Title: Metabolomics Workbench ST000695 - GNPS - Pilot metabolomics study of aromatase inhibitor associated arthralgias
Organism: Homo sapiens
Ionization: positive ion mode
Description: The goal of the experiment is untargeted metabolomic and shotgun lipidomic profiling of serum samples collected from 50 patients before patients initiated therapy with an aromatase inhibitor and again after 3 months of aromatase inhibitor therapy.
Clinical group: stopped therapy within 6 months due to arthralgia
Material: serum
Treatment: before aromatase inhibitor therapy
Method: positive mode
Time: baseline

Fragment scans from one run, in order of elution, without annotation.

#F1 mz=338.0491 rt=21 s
mz,intensity
179.040,100
177.043,99
88.065,25
71.038,21
285.043,16
232.046,9
283.050,5
196.066,5
194.071,4
124.042,4

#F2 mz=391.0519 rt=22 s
mz,intensity
177.042,100
179.038,80
88.067,50
149.020,47
141.067,46
283.044,43
338.047,39
272.796,35
96.925,32
274.791,28
229.851,26
220.030,25
285.048,25
333.182,16
319.166,15
309.123,15
113.948,14
232.038,13
230.052,13
225.863,13
214.840,13
333.195,12

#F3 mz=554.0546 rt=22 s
mz,intensity
112.897,100
320.722,64
114.892,42
244.794,39
498.779,27
314.016,22
246.781,19
500.783,14
294.882,11
276.912,10
288.764,8
246.791,7
392.892,6
268.840,5

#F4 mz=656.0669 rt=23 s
mz,intensity
292.877,100
294.874,95
114.894,56
112.897,49
276.903,33
320.719,32
459.885,32
554.841,31
270.823,30
475.850,29
295.879,28
491.947,27
136.942,26
475.832,23
268.835,22
557.865,19
317.921,19
606.788,18
490.799,18
557.847,18
193.998,17
218.943,16

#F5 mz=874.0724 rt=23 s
mz,intensity
824.964,100
292.877,63
294.874,60
270.817,50
783.756,49
693.706,46
693.837,46
300.944,45
595.879,43
114.896,37
783.817,37
234.916,33
562.925,31
136.942,30
484.723,29
218.940,26
784.254,24
316.922,23
677.895,23
296.875,15
268.832,14
112.893,14

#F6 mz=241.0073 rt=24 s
mz,intensity
181.075,100
120.961,98
112.889,54
223.086,39
98.914,31
180.973,31
120.918,25
150.966,18
180.922,13
140.932,12
114.884,7

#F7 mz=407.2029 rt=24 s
mz,intensity
407.205,100
308.852,25
112.896,17
210.872,8
136.939,7
234.918,4
166.956,2
226.987,2
114.895,2
308.989,1

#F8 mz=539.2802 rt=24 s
mz,intensity
539.283,100
276.901,21
292.877,19
112.896,15
440.909,14
456.882,13
136.941,9
300.944,7
218.948,6
374.882,4
441.189,4
358.898,3
316.917,3
234.919,3
382.958,2
284.972,2
316.933,2
260.932,1
210.874,1
202.975,1
120.969,1
414.896,1

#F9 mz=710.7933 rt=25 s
mz,intensity
612.853,100
292.875,61
332.895,56
316.920,55
514.876,55
234.915,54
546.960,46
334.895,45
416.895,42
318.918,38
136.940,36
236.915,33
218.943,33
300.947,32
414.904,31
661.366,28
530.852,27
464.955,26
448.989,22
284.970,19
512.859,18
138.936,18

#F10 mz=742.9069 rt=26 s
mz,intensity
742.911,100
562.930,65
300.946,56
480.927,51
464.954,43
316.923,38
218.944,26
578.905,26
644.934,25
398.929,24
136.941,21
292.877,15
546.963,15
660.908,12
284.975,11
546.786,9
496.910,8
382.959,7
644.772,7
382.943,7
464.788,7
234.918,6

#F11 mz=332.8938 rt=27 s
mz,intensity
136.940,100
234.917,69
332.894,17

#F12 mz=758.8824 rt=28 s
mz,intensity
758.884,100
660.903,42
316.923,37
578.902,37
480.923,30
398.932,29
300.944,26
234.917,20
218.940,18
398.916,16
562.945,11
292.884,11
496.908,10
136.940,9
562.934,7
218.958,4
184.077,3

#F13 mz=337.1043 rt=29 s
mz,intensity
337.105,100
138.938,13
254.972,12
136.940,11
239.091,8
178.874,7
96.930,7
114.893,6
238.920,6
236.924,6
176.876,5
238.907,5
136.976,4
279.093,3
140.945,3
292.903,2
255.092,2

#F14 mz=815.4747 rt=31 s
mz,intensity
815.476,100
428.142,21
427.139,19
429.141,15
425.137,9
426.143,6

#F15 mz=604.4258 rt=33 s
mz,intensity
604.428,100
410.159,22
587.395,14
454.172,12
426.148,6
409.173,6
145.123,5
133.086,4
147.104,4
89.058,4
587.434,4
218.211,3
218.186,2
453.156,2
426.137,2
425.143,2
409.157,2
189.127,2
595.338,2
235.157,2
425.124,2
177.115,1

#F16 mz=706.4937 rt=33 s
mz,intensity
706.489,100
320.262,24
453.173,15
426.142,15
425.127,7
453.201,3
189.144,2
689.460,2
221.150,2
133.097,1
117.096,1
89.061,1
704.226,1
631.440,1

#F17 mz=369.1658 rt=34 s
mz,intensity
286.929,100
105.071,99
233.121,48
59.063,6

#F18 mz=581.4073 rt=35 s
mz,intensity
195.037,100
283.107,21
581.406,19
116.968,12
483.171,12
195.142,7
295.108,7
253.097,7
134.979,6

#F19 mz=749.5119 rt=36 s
mz,intensity
453.164,100
425.136,39
416.207,27
454.177,26
437.206,17
89.061,13
437.183,13
426.142,12
437.192,8
145.121,7
59.060,6
747.119,5
103.076,4

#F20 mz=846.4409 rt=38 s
mz,intensity
415.211,100
432.238,39
846.443,14
119.086,12
281.139,9
135.081,4

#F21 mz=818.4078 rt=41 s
mz,intensity
415.212,100
432.238,44
818.413,14
387.182,14
119.085,10
404.208,8
281.138,5

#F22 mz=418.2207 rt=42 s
mz,intensity
418.219,100
119.086,82
120.089,69
121.093,15
133.064,12
135.081,12
116.060,7
401.344,7
122.094,6
107.090,5
283.162,4
136.086,4

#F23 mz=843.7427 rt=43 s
mz,intensity
453.169,100
437.178,34
455.164,21
456.163,18
415.215,17
133.087,16
429.307,15
429.253,13
835.064,12
415.227,11
840.775,11
778.517,10
416.239,10
412.306,10
457.177,8
247.189,8
840.916,7
826.503,7
161.118,6
159.141,6
145.123,6
221.137,5

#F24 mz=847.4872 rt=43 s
mz,intensity
415.211,100
416.215,97
432.238,39
433.242,38
119.086,15
281.139,8
135.081,4

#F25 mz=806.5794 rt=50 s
mz,intensity
806.581,100
438.197,13
437.195,11
789.551,1
159.140,1
392.169,1
203.163,1
133.086,1
789.581,1
189.147,1
307.217,1

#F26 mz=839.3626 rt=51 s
mz,intensity
453.169,100
425.146,59
839.354,16

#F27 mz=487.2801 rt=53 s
mz,intensity
487.281,100
59.064,18
119.085,1
237.083,1
469.135,1
73.078,1

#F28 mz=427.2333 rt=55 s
mz,intensity
427.236,100
59.063,38
410.320,4
410.286,2
283.174,2
232.989,2

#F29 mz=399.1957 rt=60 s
mz,intensity
343.131,100
399.195,58
287.068,25
119.085,17
338.966,13
227.046,11
283.105,7
256.966,6
299.160,6
339.227,4

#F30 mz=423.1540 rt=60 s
mz,intensity
423.156,100
406.163,25
350.100,18
294.046,3
406.190,3
349.109,1
175.023,1
293.030,1

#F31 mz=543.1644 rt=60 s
mz,intensity
543.172,100
526.179,53
487.101,35
470.125,18
487.125,14
437.195,11
184.073,11
414.063,10
483.054,8
487.087,8
483.152,6
483.179,6
469.115,6
254.888,6
185.079,4
104.107,3

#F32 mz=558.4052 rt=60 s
mz,intensity
558.399,100
541.379,77
541.409,67
119.082,37
89.064,34
59.051,24
172.138,19
159.144,6

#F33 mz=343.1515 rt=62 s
mz,intensity
163.079,100
240.230,31
105.032,23
287.066,23
240.241,19
282.969,18
308.269,14
227.049,12
59.063,8
77.038,7
83.050,5

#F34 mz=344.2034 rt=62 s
mz,intensity
344.202,100
327.077,94
129.072,12
207.115,12
327.181,8
215.024,7
251.044,4
228.104,4

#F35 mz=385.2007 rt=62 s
mz,intensity
133.065,100
251.130,41
367.196,19
385.202,17
265.148,7
147.074,5

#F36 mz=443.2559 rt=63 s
mz,intensity
443.260,100
59.063,29
398.207,19
263.136,10
264.131,8
119.087,6
426.303,5
305.227,2
120.087,2
230.249,2
383.134,2
322.956,2
263.125,2
239.143,2
407.347,1
398.255,1
389.341,1
91.056,1
133.073,1

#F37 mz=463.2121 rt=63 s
mz,intensity
463.208,100
59.062,16
422.184,11
418.219,7
433.183,7
342.985,7
227.025,4
417.366,4
136.096,3
120.093,2
187.142,1
135.080,1
358.956,1

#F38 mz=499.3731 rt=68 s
mz,intensity
499.371,100
490.861,49
373.975,24
59.063,18
101.064,12
217.178,12
379.160,10
283.173,9
89.062,8
259.070,6
159.139,5
147.107,5
103.078,4
185.078,4
59.053,3
440.327,3
101.094,3

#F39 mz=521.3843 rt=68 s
mz,intensity
504.230,100
521.386,48
512.870,23
459.167,17
504.189,17
448.183,17
504.268,14
195.041,14
504.260,12
447.178,10
378.098,9
303.179,8
147.100,7
217.098,7
103.080,6
218.105,6

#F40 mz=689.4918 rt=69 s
mz,intensity
274.274,100
275.279,62
672.494,17
495.319,12
159.137,5

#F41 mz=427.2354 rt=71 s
mz,intensity
427.229,100
59.063,30
218.980,4

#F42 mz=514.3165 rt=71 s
mz,intensity
514.319,100
456.285,27
100.114,16
415.204,10
119.086,6
497.088,4
156.137,4
274.274,4
83.088,2
101.020,2
133.099,1
117.088,1

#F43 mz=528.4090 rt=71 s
mz,intensity
528.404,100
511.389,32
493.390,15
177.117,5
349.311,5
117.086,4
89.062,4
371.224,4
229.219,3
265.157,3
133.088,2
250.181,2
59.066,2
71.089,1

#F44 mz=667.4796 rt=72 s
mz,intensity
667.481,100
473.259,19
253.089,9
133.083,8
607.299,5
473.292,5
658.963,4
155.072,4
195.035,3

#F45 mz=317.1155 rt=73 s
mz,intensity
317.115,100
246.231,14
264.241,10
256.969,9
300.261,6
274.975,6
282.240,5
282.150,4
244.138,4
196.954,3
254.245,3
236.243,3
136.933,2
282.251,2
98.974,2
96.091,1
86.097,1
82.070,1
58.069,1
196.940,1
123.115,1

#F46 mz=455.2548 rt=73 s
mz,intensity
59.062,100
455.250,70
274.932,9
366.322,5
350.912,5

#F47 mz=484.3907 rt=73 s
mz,intensity
467.361,100
484.389,96
449.360,48
403.353,33
431.354,28
161.126,20
431.329,12
89.061,12
88.077,11
421.370,9
327.206,9
195.039,8
185.185,8
263.241,7
421.355,7
101.062,5
184.074,5
177.112,5
385.340,4
327.193,4

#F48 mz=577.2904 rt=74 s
mz,intensity
577.292,100
59.062,11
560.391,11
452.880,9
560.406,5
435.168,4
59.070,3
209.117,3
195.035,3
419.183,2

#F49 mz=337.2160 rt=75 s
mz,intensity
59.062,100
337.219,33
279.092,25
216.961,19
201.042,6
260.955,4

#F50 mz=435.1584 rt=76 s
mz,intensity
435.159,100
314.987,14
418.217,11
195.038,4
418.341,3
120.088,2
374.948,1
229.003,1

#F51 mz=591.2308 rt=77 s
mz,intensity
195.037,100
591.230,26
532.260,18
116.970,10
532.237,6
59.062,5
574.227,5
407.254,4

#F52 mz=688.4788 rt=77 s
mz,intensity
274.276,100
653.297,27
494.327,26
671.313,19
476.314,18
184.074,18
597.234,12
494.302,11
606.309,4

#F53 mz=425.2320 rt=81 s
mz,intensity
133.066,100
291.158,50
85.031,17
135.083,16
141.093,16
133.099,8
86.036,8
249.123,7
240.146,7
279.001,7
119.087,6
177.133,6
408.280,5
60.082,5
99.047,5
365.193,5
319.170,5
57.036,4
241.020,4
304.906,4

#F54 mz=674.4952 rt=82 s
mz,intensity
674.499,100
616.182,11
503.300,10
614.180,8
657.484,7
657.445,4
657.304,3
614.274,3
177.113,3
614.118,2
89.063,2
133.088,2
243.230,2
511.186,2
616.164,2
639.478,1
542.336,1
541.360,1
672.340,1
145.120,1
497.111,1
117.092,1

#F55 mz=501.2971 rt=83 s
mz,intensity
501.292,100
59.063,24
499.706,4
119.081,1

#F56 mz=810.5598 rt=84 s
mz,intensity
616.176,100
810.555,86
557.170,6

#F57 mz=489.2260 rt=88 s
mz,intensity
489.229,100
59.063,34
105.073,4
472.278,3
195.036,3
250.113,2
392.347,2
119.087,2
472.338,2
249.117,2
133.066,2
409.363,1
431.159,1

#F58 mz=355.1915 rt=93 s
mz,intensity
355.193,100
338.230,78
159.119,45
119.087,40
59.064,37
338.336,20
273.193,18
199.071,11
101.098,5

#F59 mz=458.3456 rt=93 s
mz,intensity
458.348,100
441.323,93
315.179,75
121.064,12
423.351,9
271.158,9
119.082,6
441.352,6
133.082,6
71.087,6
400.359,6
165.101,6
335.274,5
133.092,5
247.201,5
209.116,4

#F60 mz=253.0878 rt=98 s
mz,intensity
195.036,100
116.968,59
59.062,43
253.089,12
134.978,5
